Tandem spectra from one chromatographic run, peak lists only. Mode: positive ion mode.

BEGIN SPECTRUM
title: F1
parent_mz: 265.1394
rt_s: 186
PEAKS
81.0319(55),
126.9838(50),
127.1124(47),
144.0840(71),
149.0931(57),
150.0538(88),
152.0765(55),
157.0673(50),
163.1075(66),
166.0602(47),
171.1161(62),
173.0614(130),
174.0649(74),
190.0645(52),
191.0390(57),
191.1099(47),
200.0296(74),
206.0898(102),
207.0695(57),
209.1122(57),
220.9616(100),
225.0521(88),
227.0620(55),
229.1389(107),
242.1262(66),
243.0672(66),
245.0692(50),
265.1401(999)
END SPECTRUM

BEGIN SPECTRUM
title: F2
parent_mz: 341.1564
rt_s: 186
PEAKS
89.0557(325),
99.0430(68),
102.0661(100),
103.0755(81),
105.0354(73),
124.0803(66),
133.0875(205),
151.0733(81),
155.1004(110),
163.0788(115),
167.0006(58),
177.1136(144),
187.1122(105),
189.1147(60),
209.0491(87),
209.9515(63),
221.0486(76),
259.1635(81),
261.0295(58),
263.0622(71),
265.1629(73),
266.0997(76),
279.0469(66),
310.0845(102),
333.1955(73),
339.1076(63),
339.1589(129),
341.1571(999)
END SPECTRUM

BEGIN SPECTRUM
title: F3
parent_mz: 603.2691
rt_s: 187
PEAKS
209.0480(57),
227.0585(151),
245.0691(332),
246.0702(32),
263.0799(345),
415.1639(999),
416.1670(195),
417.1700(42),
433.1741(53)
END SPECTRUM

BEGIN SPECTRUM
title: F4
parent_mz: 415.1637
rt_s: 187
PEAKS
153.0212(34),
171.0316(71),
183.0284(28),
189.0421(103),
197.0506(40),
199.0637(29),
201.0440(35),
209.0513(117),
227.0587(390),
228.0628(32),
245.0694(642),
246.0744(106),
247.0712(45),
263.0797(898),
264.0823(86),
415.1631(999)
END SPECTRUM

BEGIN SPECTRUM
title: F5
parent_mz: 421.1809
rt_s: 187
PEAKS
195.0597(34),
198.0582(34),
231.0751(49),
233.0751(999),
234.0783(117),
249.0951(58),
251.0869(53),
267.0724(36),
355.1729(46),
363.1582(30),
383.1683(224),
384.1657(93),
385.1797(46),
401.1772(377),
402.1803(60),
419.1531(46),
421.1800(46)
END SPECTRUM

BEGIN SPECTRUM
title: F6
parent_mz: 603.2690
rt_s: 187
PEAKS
209.0490(46),
227.0580(112),
245.0686(220),
263.0798(254),
415.1636(999),
416.1676(190),
417.1668(42),
433.1736(32)
END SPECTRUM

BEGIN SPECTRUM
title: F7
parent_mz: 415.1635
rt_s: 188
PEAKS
165.0192(26),
171.0327(39),
189.0405(51),
209.0474(38),
210.0487(23),
227.0576(187),
245.0683(411),
263.0789(729),
264.0796(31),
415.1635(999)
END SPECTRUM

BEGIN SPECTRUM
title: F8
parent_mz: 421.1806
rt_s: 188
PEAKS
125.0933(68),
167.0684(32),
173.0241(31),
205.0734(31),
211.0911(35),
221.0762(47),
231.0666(33),
233.0763(999),
234.0798(97),
251.0870(98),
265.0884(37),
267.0694(88),
337.1584(65),
341.1629(33),
359.1388(45),
383.1252(31),
383.1622(266),
384.1746(32),
401.1785(307),
402.1851(83),
419.1506(51),
421.1773(53)
END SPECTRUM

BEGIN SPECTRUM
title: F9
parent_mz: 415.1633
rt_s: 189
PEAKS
165.0192(25),
171.0312(41),
189.0415(32),
209.0452(63),
227.0605(166),
245.0688(547),
246.0732(38),
263.0790(743),
264.0826(106),
281.0879(26),
286.0952(24),
413.2066(24),
415.1634(999)
END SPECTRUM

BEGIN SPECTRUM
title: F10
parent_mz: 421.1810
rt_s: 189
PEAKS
118.0854(55),
125.0900(101),
160.9175(75),
167.0731(51),
173.0803(45),
189.1119(87),
205.0786(60),
207.0989(70),
215.0650(69),
233.0746(999),
234.0779(72),
241.1452(69),
250.0643(75),
250.0958(48),
251.0883(146),
267.0741(60),
291.1107(57),
323.1140(48),
359.1287(96),
383.1617(386),
384.1575(75),
401.1349(70),
401.1807(300),
402.1793(122),
403.1642(75),
409.9696(46),
419.1377(81),
419.2063(103)
END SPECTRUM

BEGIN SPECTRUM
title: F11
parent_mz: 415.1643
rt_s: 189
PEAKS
152.9919(21),
153.0199(39),
165.0214(26),
171.1485(19),
183.0312(19),
189.0381(53),
189.9761(19),
197.0482(20),
209.0477(116),
211.0947(28),
213.2226(24),
227.0599(123),
228.0602(59),
229.1195(29),
233.0694(21),
245.0690(523),
246.0704(39),
247.0729(30),
263.0800(574),
264.0823(68),
265.0895(23),
281.0923(82),
320.9777(19),
358.0708(19),
392.1928(23),
413.1369(22),
413.1949(43),
415.1638(999)
END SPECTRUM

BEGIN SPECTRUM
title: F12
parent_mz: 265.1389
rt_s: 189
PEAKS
119.0856(43),
123.0387(29),
123.0773(41),
123.1140(45),
128.0609(30),
143.0804(40),
153.0880(44),
159.0428(45),
168.0439(33),
171.0324(34),
187.0194(29),
189.0400(26),
197.1163(36),
197.1434(34),
203.0992(41),
204.9747(22),
205.1206(25),
209.1155(30),
211.0180(54),
217.0874(47),
229.1355(36),
235.9944(40),
245.0312(29),
249.1091(58),
249.1461(43),
261.0471(45),
263.0721(63),
265.1387(999)
END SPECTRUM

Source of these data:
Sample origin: Homo sapiens
Mass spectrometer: maXis
Study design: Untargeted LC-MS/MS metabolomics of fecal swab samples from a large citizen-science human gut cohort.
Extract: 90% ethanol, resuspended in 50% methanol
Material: feces
Study: AmericanGut3K dataset
Tags: Fecal
Accession: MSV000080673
